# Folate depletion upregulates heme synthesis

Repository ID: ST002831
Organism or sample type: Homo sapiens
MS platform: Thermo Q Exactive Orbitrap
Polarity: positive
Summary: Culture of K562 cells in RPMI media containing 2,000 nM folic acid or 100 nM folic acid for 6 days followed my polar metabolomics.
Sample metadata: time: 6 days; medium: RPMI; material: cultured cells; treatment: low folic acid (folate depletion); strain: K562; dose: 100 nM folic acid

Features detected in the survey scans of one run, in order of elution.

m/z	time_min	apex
221.113	8.70	1.3e5
111.055	8.70	1.2e5
125.076	8.74	9.9e5
157.074	8.74	6.4e5
112.112	8.74	5.9e5
666.132	8.74	2.4e5
84.044	8.74	2.2e5
112.087	8.74	1.7e5
301.103	8.74	1.5e5
107.066	8.74	1.5e5
241.155	8.74	1.3e5
113.071	8.74	1.1e5
296.066	8.77	1.0e6
402.133	8.77	6.6e5
98.984	8.77	4.2e5
138.066	8.77	3.7e5
221.019	8.77	2.4e5
234.998	8.77	1.9e5
125.000	8.81	1.6e6
515.213	8.81	1.3e6
361.088	8.81	6.9e5
768.122	8.81	6.3e5
389.179	8.81	4.9e5
132.070	8.81	4.4e5
86.096	8.81	3.9e5
71.073	8.81	2.5e5
166.063	8.81	1.9e5
71.072	8.81	1.4e5
446.159	8.85	1.4e6
198.124	8.85	1.1e6
114.066	8.85	6.5e5
133.074	8.85	6.2e5
283.110	8.85	4.9e5
135.096	8.85	4.6e5
377.552	8.85	4.2e5
445.163	8.85	3.6e5
133.063	8.85	3.5e5
154.134	8.85	3.4e5
262.103	8.85	2.7e5
405.209	8.85	2.0e5
115.058	8.85	1.7e5
132.071	8.88	8.2e5
159.077	8.88	5.4e5
386.168	8.88	3.2e5
276.090	8.88	2.5e5
340.154	8.92	6.5e5
143.045	8.92	4.9e5
191.066	8.92	4.6e5
129.105	8.92	4.2e5
309.129	8.92	2.9e5
230.066	8.92	1.5e5
125.035	8.92	1.4e5
200.165	8.92	1.3e5
130.063	8.95	1.3e6
277.103	8.95	8.3e5
201.051	8.95	6.4e5
94.062	8.95	4.8e5
347.072	8.95	3.1e5
169.025	8.95	3.1e5
177.051	8.95	3.0e5
217.130	8.95	3.0e5
170.129	8.95	1.6e5
84.068	8.95	1.6e5
88.076	8.95	1.5e5
193.083	8.95	1.5e5
240.071	8.95	1.5e5
215.067	8.95	1.2e5
129.061	8.99	1.2e6
155.045	8.99	5.2e5
129.073	8.99	4.2e5
186.106	8.99	3.1e5
148.061	8.99	2.6e5
448.150	8.99	2.1e5
361.077	8.99	1.9e5
264.108	8.99	1.8e5
227.055	8.99	1.7e5
237.197	8.99	1.6e5
144.066	8.99	1.6e5
204.087	8.99	1.5e5
119.086	8.99	1.5e5
316.065	8.99	1.1e5
238.092	8.99	1.0e5
170.058	9.03	1.5e6
391.102	9.03	1.3e6
234.077	9.03	1.3e6
129.139	9.03	1.1e6
230.186	9.03	9.0e5
307.026	9.03	8.2e5
263.074	9.03	7.7e5
191.049	9.03	5.3e5
380.082	9.03	5.1e5
302.071	9.03	5.0e5
386.147	9.03	5.0e5
222.097	9.03	4.8e5
358.047	9.03	4.3e5
258.062	9.03	4.1e5
173.056	9.03	3.7e5
119.045	9.03	3.6e5
390.106	9.03	3.5e5
213.048	9.03	3.2e5
215.223	9.03	3.0e5
335.095	9.03	2.9e5
223.048	9.03	2.8e5
318.079	9.03	2.8e5
125.071	9.03	2.8e5
306.030	9.03	2.6e5
194.103	9.03	2.5e5
278.087	9.03	2.5e5
142.087	9.03	2.3e5
179.049	9.03	2.3e5
217.046	9.03	2.2e5
261.108	9.03	2.2e5
761.588	9.03	2.1e5
89.107	9.03	2.0e5
268.103	9.03	2.0e5
166.071	9.03	2.0e5
250.051	9.03	1.8e5
331.002	9.03	1.8e5
244.166	9.03	1.7e5
376.129	9.03	1.6e5
145.050	9.03	1.6e5
130.159	9.03	1.6e5
301.075	9.03	1.4e5
283.104	9.03	1.4e5
228.233	9.03	1.2e5
257.077	9.03	1.2e5
143.019	9.03	1.2e5
172.116	9.03	1.0e5
184.108	9.06	5.9e5
112.112	9.06	5.7e5
72.081	9.06	3.8e5
176.092	9.06	3.1e5
203.223	9.06	3.0e5
259.093	9.06	2.9e5
266.123	9.06	2.9e5
172.133	9.06	2.8e5
170.045	9.06	2.5e5
124.025	9.06	2.1e5
233.077	9.06	2.0e5
158.154	9.06	1.9e5
161.096	9.06	1.8e5
172.024	9.06	1.8e5
237.108	9.06	1.6e5
217.082	9.06	1.5e5
786.600	9.06	1.4e5
241.155	9.06	1.3e5
302.135	9.06	1.3e5
179.107	9.06	1.3e5
158.165	9.10	3.6e5
151.048	9.13	1.3e6
136.062	9.13	1.2e6
686.098	9.13	1.1e6
428.037	9.13	1.1e6
524.059	9.13	9.4e5
73.790	9.13	6.0e5
305.098	9.13	4.2e5
73.789	9.13	4.0e5
185.033	9.13	3.6e5
130.040	9.13	2.9e5
154.101	9.13	2.9e5
178.071	9.13	2.4e5
152.032	9.17	6.9e5
147.067	9.17	5.1e5
235.634	9.17	4.4e5
147.031	9.17	3.7e5
232.083	9.17	3.1e5
102.074	9.17	3.0e5
85.052	9.17	2.6e5
97.991	9.17	2.5e5
131.047	9.21	1.6e6
315.115	9.21	5.6e5
210.073	9.21	5.4e5
331.093	9.21	5.0e5
112.039	9.21	4.6e5
199.072	9.21	4.6e5
85.028	9.21	3.5e5
128.082	9.21	2.9e5
457.158	9.21	2.2e5
420.319	9.21	1.7e5
171.077	9.24	1.5e6
130.010	9.24	1.0e6
147.028	9.24	1.0e6
191.041	9.24	8.1e5
130.058	9.24	6.9e5
383.093	9.24	5.8e5
157.061	9.24	3.3e5
293.146	9.24	3.2e5
199.181	9.24	2.9e5
174.088	9.28	5.1e5
147.065	9.28	3.9e5
356.058	9.28	3.6e5
216.063	9.28	3.4e5
349.118	9.28	2.7e5
299.087	9.28	2.7e5
225.054	9.28	2.0e5
203.184	9.28	1.7e5
130.159	9.28	1.3e5
473.120	9.31	1.2e6
188.019	9.31	4.9e5
130.042	9.31	4.7e5
